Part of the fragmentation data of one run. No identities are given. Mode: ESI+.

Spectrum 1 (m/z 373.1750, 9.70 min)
       mz    I(rel)
  105.075      0.37
  109.062      0.14
  141.095      0.13
  171.090      0.20
  173.107      0.16
  193.102      0.36
  207.112      0.14
  221.092      0.16
  221.101      0.16
  221.126      0.18
  221.137      0.17
  225.161      0.15
  235.141      0.20
  235.150      0.21
  249.127      1.00
  249.141      0.40
  250.133      0.21
  253.152      0.28
  253.165      0.53
  259.111      0.14
  263.142      0.49
  277.124      0.50

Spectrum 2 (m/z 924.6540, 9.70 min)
       mz    I(rel)
   89.060      0.05
   89.066      0.07
   90.062      0.02
  113.065      0.02
  133.084      0.07
  136.088      0.02
  177.114      0.13
  265.172      0.02
  310.206      0.02
  400.265      0.02
  481.310      0.03
  529.336      0.02
  743.819      0.02
  767.484      0.02
  810.811      0.02
  843.973      0.02
  879.325      0.04
  884.321      0.03
  907.629      0.13
  908.487      0.02
  908.633      0.08
  924.647      1.00

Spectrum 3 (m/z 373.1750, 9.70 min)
       mz    I(rel)
  156.099      0.18
  171.079      0.21
  171.089      0.18
  179.088      0.25
  183.128      0.17
  192.099      0.18
  193.109      0.17
  194.105      0.17
  207.119      0.25
  211.114      0.17
  221.092      0.45
  225.163      0.29
  235.152      0.39
  249.128      0.70
  249.138      0.29
  253.162      1.00
  254.164      0.25
  259.112      0.42
  263.141      0.41
  277.114      0.20
  277.127      0.35
  281.154      0.38

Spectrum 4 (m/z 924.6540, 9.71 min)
       mz    I(rel)
   89.061      0.04
  133.089      0.07
  229.222      0.04
  309.217      0.03
  383.205      0.03
  383.224      0.03
  427.207      0.03
  656.277      0.03
  664.236      0.08
  690.184      0.03
  700.215      0.03
  764.493      0.04
  767.454      0.06
  769.950      0.05
  795.293      0.03
  863.891      0.03
  907.604      0.06
  907.642      0.22
  908.649      0.16
  909.635      0.03
  916.822      0.03
  924.656      1.00

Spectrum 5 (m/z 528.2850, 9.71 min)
       mz    I(rel)
   80.058      0.15
   87.061      0.13
   89.061      1.00
  102.066      0.31
  133.087      0.83
  155.101      0.35
  157.085      0.15
  175.083      0.13
  177.114      0.35
  365.143      0.50
  404.182      0.13
  406.173      0.32
  409.034      0.14
  447.204      0.14
  482.772      0.16
  484.788      0.23
  498.801      0.30
  506.282      0.25
  506.295      0.18
  506.791      0.31
  506.824      0.16
  510.250      0.15

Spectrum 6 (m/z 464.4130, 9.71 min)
       mz    I(rel)
  133.087      0.02
  212.241      0.05
  294.316      1.00
  295.320      0.24
  382.306      0.05
  400.357      0.02
  445.284      0.02

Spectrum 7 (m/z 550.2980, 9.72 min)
       mz    I(rel)
   89.057      0.16
   89.064      0.17
  124.086      0.10
  133.084      0.33
  133.095      0.14
  141.036      0.24
  155.095      0.14
  238.165      0.21
  277.099      0.23
  293.192      0.09
  363.126      0.11
  420.267      0.09
  493.237      0.09
  506.299      0.66
  520.331      0.23
  520.815      0.11
  521.831      0.11
  528.228      0.15
  528.309      1.00
  528.801      0.59
  528.832      0.37
  550.290      0.19

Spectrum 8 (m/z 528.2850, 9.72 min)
       mz    I(rel)
   89.059      0.24
  102.067      0.66
  133.082      1.00
  134.088      0.24
  155.096      0.39
  156.101      0.16
  177.115      0.20
  180.896      0.22
  218.843      0.22
  234.128      0.26
  239.142      0.22
  284.819      0.16
  317.158      0.18
  352.657      0.26
  365.138      0.42
  365.155      0.66
  388.109      0.15
  448.346      0.18
  498.817      0.16
  506.281      0.42
  506.303      0.19
  506.788      0.16

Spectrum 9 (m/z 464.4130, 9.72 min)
       mz    I(rel)
  133.084      0.04
  149.071      0.03
  180.893      0.03
  201.025      0.09
  211.101      0.04
  212.235      0.05
  212.244      0.03
  218.106      0.03
  235.178      0.03
  240.270      0.03
  254.982      0.04
  264.142      0.06
  294.317      1.00
  295.320      0.19
  316.109      0.03
  318.090      0.03
  319.204      0.09
  339.360      0.03
  357.146      0.03
  367.306      0.06
  409.202      0.04
  423.278      0.03

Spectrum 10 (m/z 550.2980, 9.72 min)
       mz    I(rel)
   80.060      0.28
   87.046      0.36
   89.062      0.15
  115.081      0.14
  124.083      0.25
  133.087      1.00
  133.093      0.37
  134.089      0.15
  146.098      0.15
  162.044      0.21
  177.119      0.51
  283.093      0.13
  397.263      0.24
  435.326      0.47
  463.918      0.12
  469.150      0.14
  518.315      0.13
  520.308      0.24
  521.328      0.37
  528.298      0.30
  532.332      0.14
  550.304      0.55

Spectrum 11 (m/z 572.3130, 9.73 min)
       mz    I(rel)
   85.099      0.24
   89.061      0.57
  124.087      0.29
  133.081      0.42
  133.090      0.72
  134.092      0.16
  155.099      0.27
  177.114      0.82
  281.089      0.21
  301.130      0.19
  311.291      0.17
  313.745      0.19
  355.224      0.16
  368.205      0.43
  380.204      0.20
  381.306      0.17
  475.092      0.19
  531.200      0.20
  542.334      0.18
  550.327      1.00
  550.849      0.25
  550.971      0.28

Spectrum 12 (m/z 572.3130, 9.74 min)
       mz    I(rel)
   80.058      0.11
   89.060      0.10
   89.064      0.13
  102.066      0.19
  103.080      0.16
  124.080      0.19
  131.073      0.13
  133.085      1.00
  159.102      0.20
  221.135      0.17
  265.166      0.14
  445.177      0.10
  485.376      0.12
  515.271      0.27
  528.302      0.13
  531.227      0.14
  536.823      0.15
  540.320      0.13
  542.333      0.09
  550.323      0.65
  550.815      0.18
  551.319      0.16

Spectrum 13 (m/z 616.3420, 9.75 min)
       mz    I(rel)
   80.051      0.26
  133.084      0.61
  133.093      0.57
  177.108      0.18
  181.093      0.17
  221.138      0.14
  223.157      0.18
  225.030      0.30
  273.261      0.23
  404.215      0.15
  430.283      0.16
  459.247      0.14
  460.817      0.14
  529.045      0.15
  529.761      0.29
  572.322      0.37
  577.229      0.15
  586.352      0.19
  587.362      0.23
  587.864      0.18
  594.339      1.00
  594.850      0.68

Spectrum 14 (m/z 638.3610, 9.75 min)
       mz    I(rel)
  133.085      0.14
  152.106      0.16
  175.101      0.07
  184.074      1.00
  243.148      0.16
  277.106      0.17
  290.306      0.09
  449.225      0.10
  512.820      0.08
  524.241      0.09
  550.424      0.09
  587.821      0.07
  598.371      0.10
  608.371      0.10
  608.884      0.29
  609.368      0.09
  616.349      0.40
  616.369      0.46
  616.854      0.47
  617.355      0.11
  620.295      0.12
  621.370      0.11

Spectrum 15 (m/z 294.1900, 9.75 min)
       mz    I(rel)
   91.055      0.42
   95.054      0.54
  107.092      0.49
  108.083      0.38
  122.980      0.38
  123.117      0.44
  135.117      0.55
  137.137      0.69
  147.119      0.77
  159.114      0.42
  163.146      1.00
  182.095      0.47
  189.170      0.52
  197.165      0.61
  210.133      0.52
  222.128      0.39
  245.221      0.42
  245.241      0.55
  250.154      0.41
  254.249      0.43
  265.182      0.72
  266.102      0.47

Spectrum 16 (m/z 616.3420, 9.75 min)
       mz    I(rel)
   89.058      0.26
   89.064      0.20
  117.096      0.24
  132.070      0.11
  133.087      0.72
  167.072      0.12
  177.108      0.47
  357.172      0.24
  435.698      0.13
  452.261      0.12
  493.961      0.16
  545.298      0.15
  572.824      0.16
  573.345      0.16
  575.226      0.13
  586.352      0.21
  586.857      0.18
  587.364      0.15
  594.324      0.23
  594.350      1.00
  594.841      0.27
  608.153      0.12

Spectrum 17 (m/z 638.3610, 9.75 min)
       mz    I(rel)
   87.046      0.20
   89.065      0.19
  133.081      0.42
  133.090      0.41
  141.160      0.21
  155.100      0.21
  173.899      0.21
  177.110      0.29
  184.071      0.62
  184.080      0.27
  196.112      0.28
  384.046      0.25
  462.168      0.21
  480.886      0.23
  491.265      0.27
  503.328      0.19
  608.870      0.63
  609.367      0.33
  609.412      0.25
  616.347      0.65
  616.374      0.84
  616.848      1.00

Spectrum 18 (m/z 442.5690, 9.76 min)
       mz    I(rel)
  133.110      1.00
  139.079      0.62
  146.112      0.60
  149.024      0.78
  183.121      0.88
  189.127      0.66
  189.165      0.84
  217.127      0.52
  222.037      1.00
  269.159      0.72
  297.275      0.58
  339.202      0.88
  362.105      0.60
  365.359      0.74
  385.290      0.82
  386.169      0.60
  397.243      0.62
  400.193      0.60
  401.178      0.74
  406.771      0.58
  425.273      0.56
  433.725      0.66

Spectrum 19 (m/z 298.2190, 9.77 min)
       mz    I(rel)
   95.084      0.10
  117.074      0.15
  160.131      0.13
  185.129      0.16
  186.121      0.11
  198.132      0.14
  199.133      0.22
  201.066      0.10
  211.067      0.14
  211.151      0.13
  225.073      0.32
  226.081      0.14
  239.089      0.63
  239.188      0.17
  241.071      0.14
  241.187      0.16
  253.107      0.33
  253.195      0.14
  267.125      0.20
  268.204      0.11
  280.215      0.13
  282.143      1.00

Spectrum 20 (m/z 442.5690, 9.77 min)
       mz    I(rel)
  109.100      0.58
  119.053      0.69
  121.064      0.45
  133.083      0.40
  142.086      0.45
  145.020      0.49
  149.099      0.43
  199.103      0.85
  209.135      0.82
  241.200      0.46
  256.938      0.60
  312.163      0.57
  350.219      0.42
  356.128      0.40
  360.308      0.48
  361.324      1.00
  383.213      0.42
  398.222      0.48
  403.186      0.60
  403.225      0.40
  425.346      0.42
  426.373      0.58

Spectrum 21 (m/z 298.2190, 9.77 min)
       mz    I(rel)
  123.117      0.09
  171.126      0.13
  185.095      0.09
  185.123      0.34
  186.121      0.10
  198.124      0.10
  198.136      0.12
  225.070      0.42
  225.082      0.22
  226.080      0.24
  239.092      1.00
  240.102      0.13
  240.174      0.13
  253.101      0.27
  253.114      0.57
  256.208      0.09
  267.120      0.14
  269.207      0.10
  280.207      0.43
  282.140      0.23
  283.056      0.11
  298.218      0.29

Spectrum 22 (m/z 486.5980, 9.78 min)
       mz    I(rel)
   87.048      0.16
  112.041      0.20
  157.105      0.37
  165.103      0.20
  187.030      0.19
  190.091      0.47
  246.183      0.20
  275.244      0.32
  311.198      0.34
  336.173      0.34
  359.214      0.27
  363.141      0.18
  365.141      1.00
  365.156      1.00
  371.156      0.27
  375.707      0.17
  397.169      0.16
  401.234      0.17
  449.262      0.15
  451.341      0.16
  469.261      0.21
  469.371      0.19

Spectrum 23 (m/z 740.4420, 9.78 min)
       mz    I(rel)
  159.082      0.01
  169.139      0.01
  410.241      0.01
  416.158      0.01
  437.268      0.01
  463.260      0.01
  570.348      0.01
  601.308      0.01
  601.804      0.01
  659.363      0.01
  684.396      0.01
  694.697      0.01
  705.351      0.01
  705.843      0.01
  740.452      1.00

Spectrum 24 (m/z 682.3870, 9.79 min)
       mz    I(rel)
   87.048      0.05
   89.063      0.04
  115.084      0.04
  133.086      0.19
  155.102      0.06
  298.245      0.04
  321.017      0.09
  371.220      0.04
  383.186      0.04
  402.230      0.06
  415.277      0.04
  474.729      0.04
  489.268      0.05
  516.629      0.05
  550.640      0.08
  554.209      0.09
  570.981      0.04
  618.372      0.06
  652.908      0.04
  653.414      0.05
  672.783      0.04
  682.395      1.00

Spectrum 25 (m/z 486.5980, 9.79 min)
       mz    I(rel)
  113.045      0.10
  145.107      0.16
  147.012      0.07
  256.178      0.19
  271.176      0.08
  274.132      0.08
  325.936      0.07
  330.160      0.27
  346.250      0.10
  359.203      0.20
  365.138      0.35
  365.158      1.00
  384.250      0.11
  394.287      0.25
  409.258      0.08
  410.677      0.08
  439.250      0.10
  442.232      0.11
  444.283      0.15
  447.169      0.11
  464.245      0.15
  464.272      0.08

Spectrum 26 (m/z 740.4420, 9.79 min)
       mz    I(rel)
  133.085      0.01
  155.095      0.01
  177.113      0.01
  183.088      0.01
  215.095      0.01
  225.053      0.01
  337.185      0.01
  339.139      0.01
  427.218      0.01
  433.272      0.01
  466.004      0.01
  482.292      0.01
  527.285      0.01
  554.266      0.01
  583.280      0.01
  591.313      0.01
  612.415      0.02
  622.300      0.01
  625.332      0.01
  657.427      0.01
  659.132      0.01
  740.451      1.00

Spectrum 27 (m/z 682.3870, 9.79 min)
       mz    I(rel)
  133.087      0.82
  177.118      0.85
  207.106      0.81
  225.133      0.37
  312.176      0.41
  326.086      0.54
  333.956      0.35
  353.216      1.00
  372.175      0.35
  443.265      0.41
  474.503      0.35
  487.276      0.41
  530.994      0.35
  533.330      0.32
  535.790      0.32
  601.340      0.43
  602.397      0.38
  606.173      0.63
  637.119      0.53
  660.887      0.35
  664.513      0.41
  666.211      0.53

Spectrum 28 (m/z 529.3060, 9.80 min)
       mz    I(rel)
  133.087      0.37
  141.069      0.17
  210.114      0.31
  229.157      0.16
  290.275      0.12
  306.222      0.20
  322.174      0.17
  359.340      0.16
  365.143      0.91
  365.165      0.14
  367.168      0.24
  383.179      0.17
  384.165      0.15
  406.174      0.17
  406.324      0.22
  411.289      0.55
  427.204      0.15
  470.306      0.20
  489.250      0.13
  489.841      0.25
  501.295      0.26
  529.311      1.00

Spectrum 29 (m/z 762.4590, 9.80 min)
       mz    I(rel)
  133.087      0.02
  135.088      0.01
  155.099      0.01
  287.255      0.02
  364.360      0.02
  365.296      0.02
  432.218      0.01
  442.231      0.02
  479.205      0.02
  500.055      0.01
  515.978      0.02
  544.243      0.02
  593.224      0.01
  631.378      0.01
  667.306      0.01
  702.274      0.02
  717.232      0.02
  732.451      0.02
  736.800      0.01
  746.342      0.02
  747.665      0.06
  762.464      1.00

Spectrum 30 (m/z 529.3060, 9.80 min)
       mz    I(rel)
   89.063      0.16
  133.010      0.16
  150.089      0.14
  166.097      0.22
  188.097      0.15
  230.198      0.17
  275.155      0.16
  292.199      0.50
  313.065      0.16
  333.197      0.24
  365.135      0.32
  365.153      1.00
  366.155      0.66
  383.171      0.17
  387.149      0.26
  406.176      0.32
  436.710      0.23
  488.303      0.23
  489.296      0.20
  493.413      0.15
  511.400      0.24
  512.327      0.19

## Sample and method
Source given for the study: cover crops
Study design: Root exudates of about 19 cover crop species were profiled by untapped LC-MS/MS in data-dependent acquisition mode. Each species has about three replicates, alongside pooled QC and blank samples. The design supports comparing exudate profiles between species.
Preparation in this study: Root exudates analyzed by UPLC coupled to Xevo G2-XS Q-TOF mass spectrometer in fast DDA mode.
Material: root exudate
Title: CoverCrop RootExudates LCMS/MS DDA
MassIVE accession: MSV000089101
